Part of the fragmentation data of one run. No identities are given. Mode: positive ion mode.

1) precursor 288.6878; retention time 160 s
high, above 30% of base peak: 110.0711,116.0713,178.1353,223.1581
mid, 5-30%: 70.0678,71.0690,83.0618,86.0952,93.0460,95.0593,109.0379,111.0774,155.0952,158.0542,161.1018,179.1378,184.0703,206.1258,209.1448,217.1380,224.1595,235.1548,251.1490,252.1457,269.1747,271.1758,274.1966,287.1365
low, below 5%: 110.9565,220.1445

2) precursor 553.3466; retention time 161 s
high, above 30% of base peak: 229.1544,326.2063
mid, 5-30%: 86.0271,126.0541,155.1239,172.1292,183.1422,197.1272,199.1100,200.1379,211.1472,212.1023,228.1314,230.1576,244.1381,250.1053,266.1505,295.1972,324.2246,325.1845,327.2171,332.1524,341.2051,343.1855,348.1271,349.1506,383.2110,387.1236,401.1823,481.1603
low, below 5%: 271.0918,274.9782,352.1226,360.1819,376.9824,501.1762

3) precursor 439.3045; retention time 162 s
high, above 30% of base peak: 183.1510,211.1463
mid, 5-30%: 70.0667,86.0977,98.0606,116.0725,184.1538,212.1469,229.1561,324.2278,326.2091
low, below 5%: 255.1690

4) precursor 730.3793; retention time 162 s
high, above 30% of base peak: 244.1668
mid, 5-30%: 147.1146,167.0849,217.1351,226.1561,245.1644,340.1334,391.2364,459.2061,488.2837
low, below 5%: 70.0656,129.1038,215.0829,218.1381,227.1543,243.0870,257.0914,312.1354,341.1333,487.2093,489.2881

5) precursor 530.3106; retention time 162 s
high, above 30% of base peak: 155.0861,229.1564
mid, 5-30%: 70.0677,120.0853,127.0897,217.1358,230.1574,245.1292,284.1385,286.1791,302.1538,383.2273
low, below 5%: 112.1141,128.0722,156.0833,183.1496,219.1399,231.1670,240.1727,244.1318,246.1248,252.1410,270.1614,274.1614,287.1782,288.1703,303.1456,331.1306,337.2195,371.2109,384.2357,393.2094

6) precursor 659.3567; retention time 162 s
high, above 30% of base peak: 227.1023,344.1815
mid, 5-30%: 120.0811,169.0970,183.1140,199.1085,217.1315,229.1225,245.1258,298.1571,316.1659,345.1847,491.2485
low, below 5%: 70.0638,141.1071,155.0871,167.0821,211.1440,213.1249,228.1081,230.1573,247.1258,299.1561,317.1638,321.1964,326.1806,346.1848,374.1768,392.1937,393.9123,413.2189,473.2370,542.2628,546.2827,588.3080,613.3415

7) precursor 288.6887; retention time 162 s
high, above 30% of base peak: 110.0726,178.1337,223.1525
mid, 5-30%: 70.0677,83.0611,95.0609,96.0703,111.0772,116.0767,117.0743,122.0750,138.0742,145.0472,152.1405,155.1109,159.0894,172.0742,174.1334,179.1398,181.1073,205.1357,206.1296,216.1432,217.0719,220.1314,224.1628,225.1617,233.1355,234.1284,251.1496,252.1501
low, below 5%: 149.1442,150.0642,161.1137,169.0570,207.0848

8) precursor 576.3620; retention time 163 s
high, above 30% of base peak: 183.1521,211.1444,223.1558,251.1506,326.2129
mid, 5-30%: 86.0979,110.0719,116.0742,126.0540,127.0866,152.0304,171.1269,178.1349,184.1528,224.1623,229.1581,234.1293,244.1631,245.1302,252.1571,270.1373,284.0784,319.2118,325.2071,327.2088,329.1154,332.1404,350.1394,392.8757,393.7606,401.2003,416.3230,436.1579,439.2850,461.2994,576.3622

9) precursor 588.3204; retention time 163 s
high, above 30% of base peak: 199.1091,217.1336,227.1064,229.1445,344.1830
mid, 5-30%: 70.0624,86.0979,95.0672,120.0865,150.0642,166.1606,169.1254,183.1483,184.1479,211.1392,213.0843,218.1406,233.1258,244.1364,245.1138,247.1300,249.1684,263.1582,269.1430,342.2111,345.1911,353.1635,355.1593,371.2246,379.2047,440.2487,448.4048,472.2115,484.2865,491.2466,571.3843

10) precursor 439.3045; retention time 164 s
high, above 30% of base peak: 183.1503,211.1454,229.1561
mid, 5-30%: 70.0672,86.0973,98.0609,116.0738,184.1547,212.1469,324.2307,326.2100
low, below 5%: 126.0570,327.2082

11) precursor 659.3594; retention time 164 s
high, above 30% of base peak: 227.1046,344.1827
mid, 5-30%: 120.0832,141.1034,169.0985,199.1080,217.1353,229.1197,245.1271,247.1303,298.1553,316.1677,345.1869,413.2219,491.2456
low, below 5%: 70.0676,170.1027,183.1130,228.1068,246.1300,317.1702,326.1701,346.1859,374.1706,492.2505,542.2609,588.3050

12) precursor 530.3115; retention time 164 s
high, above 30% of base peak: 229.1558
mid, 5-30%: 120.0828,127.0875,155.0821,217.1346,230.1594,245.1314,284.1346,286.1789,302.1478,383.2256
low, below 5%: 70.0679,183.1481,211.1461,231.1619,263.1429,303.1503,337.2266,376.2147,384.2249,393.2110,443.2337

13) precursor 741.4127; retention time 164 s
high, above 30% of base peak: 183.1497,230.1158,365.2173,484.2914,512.2872
mid, 5-30%: 120.0837,155.0828,188.1502,213.0881,217.1337,218.1386,231.1137,240.1694,245.1318,252.1361,268.1710,302.1498,303.1482,313.1937,337.2238,338.2238,358.2144,366.2219,399.1967,440.2537,485.3019,497.2763,513.2875,594.3253,595.3072
low, below 5%: 189.1490,211.1441,227.1169,233.0894,274.1588,284.1410

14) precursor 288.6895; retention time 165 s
high, above 30% of base peak: 110.0727,178.1333,223.1567
mid, 5-30%: 111.0727,116.0775,146.0698,177.1150,179.1239,200.1001,205.1264,221.1476,224.1589,233.1353,251.1603
low, below 5%: 70.0676,81.0492,84.0813,86.0941,117.0763,126.9141,145.0471,159.0732,160.1119,161.0731,163.0937,166.1030,171.1184,172.1204,183.1516,193.1380,206.1227,207.1580,210.1595,217.0342,244.1828,252.1553

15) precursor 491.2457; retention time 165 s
high, above 30% of base peak: 70.0673,104.0557,116.0724,120.0807,181.0989,201.1134,217.1339,229.1025,245.1337,263.1391,328.1666,376.1665,377.1751
mid, 5-30%: 71.0689,166.1769,172.0870,173.1086,183.1027,203.1032,211.1402,213.0859,218.0966,223.0855,246.1289,262.0997,317.0401,325.1953,329.1588,330.1715,347.0568,360.1910,364.8170,378.1646,380.1316,393.2418,443.2420

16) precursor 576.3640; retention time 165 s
high, above 30% of base peak: 110.0720,178.1325,183.1523,211.1406,223.1556,229.1474,251.1506,326.2076
mid, 5-30%: 86.1038,116.0733,153.1010,156.0728,159.0812,169.0983,184.1541,206.0769,218.1342,224.1649,227.1019,252.1543,279.1578,281.1529,302.1252,303.1786,321.1847,324.2231,327.2153,328.2520,330.1914,344.1808,361.1980,382.1600,433.2816,434.2910,461.2863,462.2726

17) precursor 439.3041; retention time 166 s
high, above 30% of base peak: 183.1509,211.1445,229.1561
mid, 5-30%: 70.0661,86.0978,98.0610,116.0734,184.1538,212.1522,324.2292,326.2108
low, below 5%: 126.0629,148.1108,155.1506,156.1606,185.1619,215.1444,225.1660,230.1622,250.1353,260.1635,306.2053,325.2340,327.2177,394.2034,400.1866

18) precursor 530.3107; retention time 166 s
high, above 30% of base peak: 229.1562
mid, 5-30%: 120.0822,127.0888,155.0835,217.1358,230.1622,245.1283,268.1573,286.1779,302.1443,383.2296
low, below 5%: 70.0664,128.0753,156.0861,183.1524,226.1043,231.1655,269.1501,270.1451,284.1375,376.2263,393.2210,399.1980,417.2079

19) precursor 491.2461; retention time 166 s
high, above 30% of base peak: 120.0855,181.1007,201.1052,217.1330,229.1026,245.1327,263.1406,376.1664
mid, 5-30%: 70.0705,104.0544,109.9048,116.0717,146.0854,151.0693,165.0955,169.1151,173.1088,182.1019,185.0920,202.1070,218.1362,223.0908,226.1426,230.1028,235.1458,246.1324,247.1410,297.1055,322.9696,328.1642,349.6983,359.1691,360.1952,377.1691,378.1720,393.2043

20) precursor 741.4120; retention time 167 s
high, above 30% of base peak: 217.1341,230.1137,337.2223,365.2156,484.2940,512.2812
mid, 5-30%: 70.0677,120.0817,155.0850,173.1004,174.0914,178.1431,183.1553,199.1277,213.0866,218.1439,229.1593,231.1130,240.1752,245.1274,246.1392,250.1596,251.1343,252.1404,254.1229,302.1434,338.2297,371.2025,372.2201,399.2071,440.2441,485.2668,491.2368,494.2647,497.2687,594.3203

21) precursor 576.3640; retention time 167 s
high, above 30% of base peak: 110.0733,211.1452,223.1555,251.1513,326.2082
mid, 5-30%: 70.0677,125.1183,164.0884,165.0697,169.0985,171.0686,178.1374,179.1398,183.1482,184.1546,196.0635,206.1320,212.1463,217.1377,224.1527,225.1660,227.1099,229.1525,230.1495,240.1165,253.1484,263.1422,302.3582,327.2126,344.1689,348.2100,360.2021,370.2061,461.2781,462.2915,530.7375

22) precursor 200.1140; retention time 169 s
high, above 30% of base peak: 184.0785,185.0817
mid, 5-30%: 78.0287,117.0608,158.0624,159.0738,160.0750,168.0793,172.0745,173.0841,198.0896
low, below 5%: 116.0561,130.0646,170.0618,183.0677

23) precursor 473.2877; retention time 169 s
high, above 30% of base peak: 217.1358,229.1566
mid, 5-30%: 116.0698,120.0827,122.0717,153.0700,153.1410,159.0979,169.1321,179.0550,183.1490,184.1052,211.1405,214.0965,218.1321,219.1529,226.1241,229.2498,230.1575,245.1320,246.1298,252.1461,261.1315,263.1336,264.1582,269.1542,277.0648,280.1822,312.1235,320.1130,325.1161,340.1581,360.2064,376.2532,380.1206,470.0960

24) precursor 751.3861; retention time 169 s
high, above 30% of base peak: 166.0869,169.1334,233.1353,261.1264,263.1405,326.1772,374.1706,489.2316,490.2394
mid, 5-30%: 72.0775,84.0407,136.0750,197.1363,209.0990,211.1409,229.1544,234.1104,257.1197,262.1273,264.1425,308.1611,327.1812,332.1413,342.1827,360.1917,392.1786,408.1195,434.2129,457.2086,461.2441,506.0117,552.2896,586.2839,589.3254,633.5549,729.3365

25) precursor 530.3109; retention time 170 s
high, above 30% of base peak: 155.0829,229.1564
mid, 5-30%: 70.0659,120.0823,127.0892,217.1345,230.1614,245.1315,286.1772,383.2294
low, below 5%: 183.1481,274.1542,284.1402,302.1547,337.2149,384.2300,399.2010

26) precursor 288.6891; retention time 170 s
high, above 30% of base peak: 110.0737,178.1377,223.1573
mid, 5-30%: 70.0645,83.0620,93.0443,95.0594,111.0767,116.0762,135.0696,145.0478,151.1364,156.0975,164.1136,166.9757,179.1381,180.1400,206.1299,211.1412,224.1606,227.1895,233.1236,234.1205,251.1540,252.1666
low, below 5%: 120.0870,125.1116,127.0871,138.0583,139.0728,159.0820,190.1301,202.1168,220.1546,268.1577,284.1870

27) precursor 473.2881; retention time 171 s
high, above 30% of base peak: 217.1355,229.1582
mid, 5-30%: 120.0838,122.0718,183.1562,218.1288,230.1476,232.1157,235.1554,245.1298,247.0510,315.1664,360.1884
low, below 5%: 89.0206,197.1815,200.0741,207.0765,213.1324,215.1380,239.0814,246.1347,256.1704,261.1524,264.1378,265.1021,289.1622,311.1427,321.6777,358.2096,363.6631,373.1813,389.9894,394.2429,398.1379,434.2533,439.1684

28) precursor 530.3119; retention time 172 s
high, above 30% of base peak: 155.0840,229.1581
mid, 5-30%: 70.0682,127.0899,217.1373,230.1592,284.1407,302.1515
low, below 5%: 120.0834,156.0829,183.1509,245.1289,274.1568,286.1775,383.2277,399.2054

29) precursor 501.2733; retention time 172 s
high, above 30% of base peak: 155.0833,213.0889,230.1146,337.2253
mid, 5-30%: 70.0661,120.0828,127.0925,133.0670,136.0771,183.0872,183.1495,184.0789,204.1416,217.1363,229.0963,231.1205,232.1211,233.1320,234.1326,240.1756,245.1271,252.1359,261.1263,262.1272,284.1435,301.1925,318.1451,329.1913,338.2240,365.2155,399.2015,408.1924,484.2878
low, below 5%: 98.0602,290.1614,387.2100

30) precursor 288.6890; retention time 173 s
high, above 30% of base peak: 110.0734,178.1333,206.1318,223.1563,251.1529
mid, 5-30%: 70.0679,83.0619,136.0936,150.1037,155.0885,158.0544,172.0793,184.1074,192.1478,201.0668,201.9807,212.1145,219.1341,224.1649,233.1362,234.1328,249.1591,252.1562,253.1592
low, below 5%: 116.0703,138.0741,139.0917,148.1112,151.1194,205.0724,240.1368

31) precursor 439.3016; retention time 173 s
high, above 30% of base peak: 229.1566,326.2108
mid, 5-30%: 70.0626,86.1100,120.0868,126.0564,148.0646,158.9612,159.0657,175.1025,183.1530,184.1571,197.1275,206.0868,211.1455,212.1502,214.0685,215.0769,216.1064,221.0157,230.1622,232.0960,233.1264,239.0969,263.1336,268.1721,272.1322,278.2225,291.0835,294.0489,297.1063,301.1521,326.0822,327.2177,387.1744,408.1839

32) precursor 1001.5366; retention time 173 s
high, above 30% of base peak: 155.0823,230.1157,233.1302,337.2239,365.2186,594.3295
mid, 5-30%: 120.0798,136.0775,183.1499,217.1321,229.1610,231.1192,240.1737,245.1273,250.1561,252.1346,253.1407,261.1262,269.1710,338.2246,366.2157,390.1823,440.2549,497.2676,505.2496,528.2762,530.2883,562.2586,577.3054,595.3206,596.3267,609.3416,741.3958,744.4248,772.4060,773.4043

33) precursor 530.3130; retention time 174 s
high, above 30% of base peak: 229.1572
mid, 5-30%: 127.0899,155.0836,230.1590,284.1409,302.1519
low, below 5%: 70.0663,120.0839,156.0852,183.1492,217.1349,245.1316,274.1570,376.2257

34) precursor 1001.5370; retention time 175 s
high, above 30% of base peak: 183.1490,230.1141,261.1240,337.2230,365.2200,594.3225
mid, 5-30%: 155.0818,229.1542,231.1197,233.1315,240.1767,245.1342,252.1338,262.1210,268.1660,269.1663,302.1484,318.1428,338.2273,363.1676,390.1893,399.1946,415.2108,476.2480,484.3012,505.2437,512.2871,513.2963,528.2726,530.3027,531.2964,562.2678,595.3200,596.3345,772.4045,773.4081

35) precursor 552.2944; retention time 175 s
high, above 30% of base peak: 183.1488,229.1530,342.1419,439.1944
mid, 5-30%: 86.0952,130.0644,134.0711,162.0944,180.1396,184.1569,189.0852,201.1117,211.1454,219.0300,233.1359,240.1366,251.1044,261.1209,279.0308,296.1339,324.2240,325.1272,327.2108,328.7114,332.1526,337.2170,343.1473,358.1647,375.2149,381.1896,438.2133,440.1915,446.2350,508.2647,511.2581,525.9912

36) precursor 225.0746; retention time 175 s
high, above 30% of base peak: 179.0614,207.0567
mid, 5-30%: 152.0515,154.1600,178.0349,180.0672,181.0819,225.0707
low, below 5%: 120.9964,129.0415,130.0354,153.0473,170.0616,171.0522,196.0995,197.0692,198.0728,210.0585

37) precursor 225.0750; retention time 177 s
high, above 30% of base peak: 179.0633,207.0590
mid, 5-30%: 152.0509,153.0461,180.0620,181.0719,197.0753
low, below 5%: 115.0556,129.0487,130.0499,147.0579,149.0510,164.1295,171.0604,196.0905,196.1976,208.0537

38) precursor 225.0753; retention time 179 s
high, above 30% of base peak: 179.0620
mid, 5-30%: 152.0536,180.0626,181.0722,197.0744,207.0576,225.0716
low, below 5%: 116.9779,129.0487,130.0426,153.0450,160.1204,170.0699,178.0413,196.0850,208.0566

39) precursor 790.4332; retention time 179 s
high, above 30% of base peak: 229.1564,286.1776,383.2321
mid, 5-30%: 70.0684,136.0786,155.0818,160.0962,199.1460,215.1234,217.1310,230.1541,231.1741,233.1282,234.1297,244.1389,245.1399,261.1288,262.1434,263.1333,270.1483,337.2404,365.2252,366.2071,384.2335,390.1818,408.1898,409.1916,449.2022,473.5568,505.2372,530.2947,531.3059,563.2489,659.3298,764.2400
low, below 5%: 788.4101

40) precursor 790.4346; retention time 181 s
high, above 30% of base peak: 229.1558,383.2289
mid, 5-30%: 136.0772,155.0812,217.1321,230.1629,233.1292,245.1302,261.1276,286.1751,384.2332,390.1906,408.1902,530.2958
low, below 5%: 70.0678,120.0886,156.0812,231.1645,240.1774,246.1296,252.1404,262.1311,268.1761,270.1396,287.1795,302.1533,311.1331,358.1655,385.2368,386.2465,391.1852,399.2029,487.2758,505.2523,532.3187,628.3741

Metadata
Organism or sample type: Pseudomonas aeruginosa
MS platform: microTOF LC
Strain: PA14
Genotype: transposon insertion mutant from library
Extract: ethyl acetate/methanol
Title: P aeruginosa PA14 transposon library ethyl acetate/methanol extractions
